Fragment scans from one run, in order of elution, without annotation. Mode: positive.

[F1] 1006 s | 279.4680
x = np.array([149.150,163.055,167.089,201.146,205.167,219.112,223.117,238.117,256.086,263.273])
y = np.array([46.51,2.47,1.54,8.58,38.28,100.00,2.80,1.77,2.31,1.17])

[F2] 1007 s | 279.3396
x = np.array([149.167,150.149,167.178,197.148,201.153,205.137,207.054,208.086,219.106,221.179,222.934,223.143,232.148,238.023,243.017,261.060,261.302])
y = np.array([69.38,4.57,2.60,1.72,16.39,37.18,2.00,3.74,100.00,2.96,1.75,2.67,1.46,1.73,3.59,3.93,4.77])

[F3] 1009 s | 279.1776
x = np.array([149.100,167.042,174.211,186.210,191.056,201.096,204.792,205.126,207.148,214.180,219.173,223.138,231.273,233.023,236.242,243.242,260.273,261.042])
y = np.array([67.82,1.90,1.72,2.01,3.84,8.78,3.36,25.73,1.13,2.58,100.00,2.64,4.58,1.91,2.98,4.08,3.19,4.15])

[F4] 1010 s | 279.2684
x = np.array([137.179,149.126,150.160,159.086,163.180,190.117,194.242,201.124,205.132,214.148,219.125,237.117,243.232,260.148,261.196])
y = np.array([2.50,56.10,7.10,1.27,2.43,1.90,2.09,9.18,30.03,1.49,100.00,3.02,1.50,4.64,3.38])

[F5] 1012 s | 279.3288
x = np.array([145.180,149.140,191.211,196.148,201.122,205.141,219.129,220.180,221.211,235.148,243.023,254.792,258.775,261.243])
y = np.array([1.85,48.58,6.30,1.71,12.98,17.91,100.00,1.02,2.30,2.90,1.05,1.10,2.47,3.19])

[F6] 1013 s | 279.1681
x = np.array([136.117,149.131,162.210,166.117,174.021,189.242,192.179,196.242,201.072,205.121,214.217,219.103,261.129])
y = np.array([4.41,100.00,2.00,2.89,1.11,4.60,4.87,6.38,26.64,32.69,1.64,89.40,8.51])

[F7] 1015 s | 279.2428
x = np.array([135.180,149.136,160.211,185.179,188.117,201.124,204.879,205.157,214.960,219.135,237.055,260.180])
y = np.array([2.65,74.51,7.99,1.73,1.15,7.29,3.53,20.28,1.72,100.00,2.43,1.34])

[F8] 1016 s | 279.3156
x = np.array([149.141,163.179,173.116,182.117,191.182,201.115,205.146,217.148,219.126,222.273,242.961,260.211])
y = np.array([52.29,3.02,4.36,1.90,2.15,16.02,33.62,1.52,100.00,1.68,1.67,1.32])

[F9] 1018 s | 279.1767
x = np.array([149.128,201.100,205.034,205.213,208.180,219.124,221.054,223.054,235.024,243.273,247.179,250.117,261.283,262.179])
y = np.array([72.56,13.82,33.03,2.62,5.37,100.00,2.32,1.07,1.40,1.50,4.35,2.89,6.60,4.98])

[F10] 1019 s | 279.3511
x = np.array([107.116,149.077,162.210,201.140,205.094,205.188,219.136,223.179,256.053,260.273,261.245,262.273])
y = np.array([2.26,63.38,1.62,10.63,28.66,2.55,100.00,1.59,1.72,1.44,11.96,2.65])

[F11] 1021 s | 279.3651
x = np.array([149.130,167.122,174.148,191.116,201.121,205.082,205.235,219.116,220.117,222.117,223.086,233.023,237.273,250.992,255.992,260.242,261.287])
y = np.array([98.29,2.27,3.00,3.03,34.45,44.53,4.64,100.00,2.20,10.64,6.94,3.23,2.01,7.82,1.90,5.44,9.86])

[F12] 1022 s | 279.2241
x = np.array([147.117,149.114,172.117,173.148,201.144,205.162,215.054,219.125,222.179,223.086,232.153,237.242,243.273])
y = np.array([1.12,58.54,1.40,1.60,10.97,8.88,2.08,100.00,1.21,1.54,1.76,1.18,1.58])

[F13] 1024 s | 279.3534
x = np.array([141.081,149.089,175.210,190.898,191.137,201.123,205.104,219.145,222.186,233.148,237.148,260.273,260.710,261.117])
y = np.array([9.55,79.39,1.57,3.67,1.37,13.46,20.06,100.00,2.88,1.90,1.02,2.06,1.67,1.99])

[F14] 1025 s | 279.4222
x = np.array([149.107,187.211,191.129,201.146,205.091,219.145,261.274])
y = np.array([49.54,4.80,6.27,13.76,31.23,100.00,1.81])

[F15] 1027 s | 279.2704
x = np.array([149.112,191.087,197.179,201.180,205.098,215.116,219.136,236.147,242.213])
y = np.array([100.00,6.29,7.94,23.23,41.31,4.96,96.48,1.61,6.81])

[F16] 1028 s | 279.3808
x = np.array([149.132,191.210,201.216,203.180,205.077,219.105,223.148,225.179,238.054,261.117])
y = np.array([58.54,1.33,14.50,2.84,35.69,100.00,9.27,2.61,2.04,2.23])

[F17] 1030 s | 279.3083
x = np.array([149.134,197.148,201.166,205.181,219.138,243.211,257.185,261.286])
y = np.array([62.30,1.20,19.45,27.56,100.00,1.91,2.07,4.45])

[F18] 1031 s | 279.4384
x = np.array([149.158,191.086,197.180,201.093,205.131,219.123,223.211,243.286,247.210,255.929])
y = np.array([86.43,3.15,2.37,14.51,49.83,100.00,2.84,12.79,2.58,1.66])

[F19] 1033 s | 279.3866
x = np.array([149.127,165.117,167.054,177.085,191.229,201.109,204.180,205.114,219.152,220.270,221.054,223.143,261.274])
y = np.array([65.87,4.97,3.52,1.87,2.66,13.46,1.48,20.91,100.00,2.55,3.17,3.23,1.10])

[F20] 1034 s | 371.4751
x = np.array([129.171,147.165,147.842,177.148,227.992,241.223,259.169,283.211,284.201,285.117,326.023,339.964,353.275,355.124])
y = np.array([100.00,37.57,2.99,1.08,1.55,8.85,37.13,1.33,4.59,1.40,1.55,1.13,2.27,8.31])

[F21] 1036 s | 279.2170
x = np.array([149.116,159.086,165.148,170.210,179.086,191.080,201.150,205.077,205.187,219.146,222.268,237.273,243.086,244.086,261.273,275.836])
y = np.array([73.05,2.18,3.65,1.70,4.05,1.25,18.95,22.88,3.75,100.00,7.50,1.94,1.14,2.22,9.07,1.54])

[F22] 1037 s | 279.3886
x = np.array([149.096,161.188,201.091,205.161,219.122,222.180,223.242,242.148,243.242,256.054])
y = np.array([43.38,4.12,24.10,25.68,100.00,4.20,1.76,1.87,1.12,1.45])

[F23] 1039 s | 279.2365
x = np.array([149.121,161.054,201.097,203.148,205.168,219.119,223.154,237.992,242.117,243.117,256.870])
y = np.array([100.00,1.68,18.91,2.60,19.68,85.50,5.40,3.00,3.73,2.58,3.58])

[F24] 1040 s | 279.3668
x = np.array([149.150,167.086,201.130,205.139,209.179,215.150,219.117,223.210,225.148,243.094,256.148])
y = np.array([88.18,3.32,38.77,51.07,3.87,5.98,100.00,5.50,3.66,1.13,1.12])

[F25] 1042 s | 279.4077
x = np.array([149.104,167.097,173.210,191.081,201.090,205.150,219.127,223.087,237.930,242.117,261.173,273.837])
y = np.array([70.12,1.48,4.35,6.61,16.86,28.64,100.00,11.28,1.41,1.40,10.57,6.51])

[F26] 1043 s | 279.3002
x = np.array([80.992,149.144,191.088,197.148,201.155,205.164,207.149,219.123,221.118,222.055,222.901,223.236,243.242,251.837,261.179])
y = np.array([1.20,66.65,3.78,3.54,10.64,26.27,3.99,100.00,1.72,1.20,3.99,7.46,1.30,1.91,1.07])

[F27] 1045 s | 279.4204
x = np.array([149.089,165.117,167.086,172.993,191.116,201.180,205.067,219.116,223.187,243.210,261.160])
y = np.array([59.42,1.07,1.52,1.63,1.32,20.61,28.37,100.00,3.96,1.72,4.95])

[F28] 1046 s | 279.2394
x = np.array([149.121,167.054,183.179,195.211,201.131,205.134,210.961,215.180,219.117,223.230,250.242,261.211])
y = np.array([79.49,1.47,1.46,1.94,7.97,31.45,3.78,3.60,100.00,4.63,1.79,4.64])

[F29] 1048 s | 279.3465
x = np.array([149.123,173.117,191.134,201.137,205.147,219.144,221.117,223.211,238.117,259.246])
y = np.array([44.90,1.48,3.21,20.70,30.96,100.00,5.03,1.94,1.51,2.02])

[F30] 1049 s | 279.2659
x = np.array([149.128,167.076,187.211,191.211,201.212,205.094,205.257,219.112,236.087,256.867,261.300])
y = np.array([91.65,4.12,5.50,4.08,10.42,29.79,4.93,100.00,2.05,2.02,2.56])

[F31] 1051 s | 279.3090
x = np.array([135.147,149.139,191.055,201.115,204.873,205.091,219.125,233.211,237.978,243.179,255.744])
y = np.array([1.22,50.24,2.65,23.34,3.93,7.94,100.00,5.33,2.13,3.40,2.96])

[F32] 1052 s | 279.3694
x = np.array([149.118,201.067,205.071,219.158,223.117,233.054,243.164,273.929])
y = np.array([49.41,19.14,22.28,100.00,1.10,2.08,5.06,3.20])

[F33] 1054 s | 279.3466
x = np.array([149.147,166.179,177.211,189.211,191.148,201.123,205.112,219.137,223.196,243.247])
y = np.array([55.13,4.00,1.39,1.04,5.07,24.87,24.23,100.00,1.91,2.59])

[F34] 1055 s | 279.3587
x = np.array([149.151,191.179,201.153,203.805,205.043,219.098,223.147,233.179,243.101,261.097])
y = np.array([77.29,3.11,8.33,6.78,28.25,100.00,1.43,2.31,2.30,2.23])

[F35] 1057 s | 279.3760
x = np.array([149.135,159.148,190.976,193.929,201.110,205.183,219.136,220.128,223.148,233.086,241.156])
y = np.array([36.55,1.68,2.20,1.23,11.29,13.51,100.00,1.03,1.73,2.01,1.90])

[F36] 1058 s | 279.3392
x = np.array([149.138,187.179,201.185,205.125,219.127,250.991,260.117])
y = np.array([81.88,2.44,13.66,26.25,100.00,1.24,1.82])

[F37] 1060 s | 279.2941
x = np.array([145.116,149.111,166.992,167.217,171.085,201.126,205.130,219.141,221.148,223.190,250.992])
y = np.array([1.19,89.79,1.59,2.08,1.42,20.62,62.06,100.00,4.34,3.78,1.64])

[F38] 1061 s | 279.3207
x = np.array([149.144,191.148,201.071,205.141,219.120])
y = np.array([50.78,1.67,13.89,25.29,100.00])

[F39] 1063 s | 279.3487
x = np.array([149.129,201.069,205.125,215.148,219.138])
y = np.array([47.17,16.04,8.89,3.38,100.00])

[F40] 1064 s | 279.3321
x = np.array([149.121,151.179,167.148,181.117,187.180,201.159,203.179,204.855,205.167,219.138,221.117,223.211,236.930,243.304,256.835,261.211])
y = np.array([42.90,3.97,2.30,2.55,2.41,12.21,2.35,5.73,43.29,100.00,2.44,2.56,7.81,8.60,2.82,6.65])

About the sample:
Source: Chlosyne lacinia
Study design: Plant-insect interaction between Tithonia diversifolia and the butterfly Chlosyne lacinia was profiled by untargeted LC-MS/MS. Extracts of plant leaves and of insect feces, larvae, pupae, butterflies and eggs were compared to follow how plant metabolites are processed.
Extract: methanol:water 7:3
Method: positive mode, ion trap
Dataset: C.lacinia e T. diversifolia
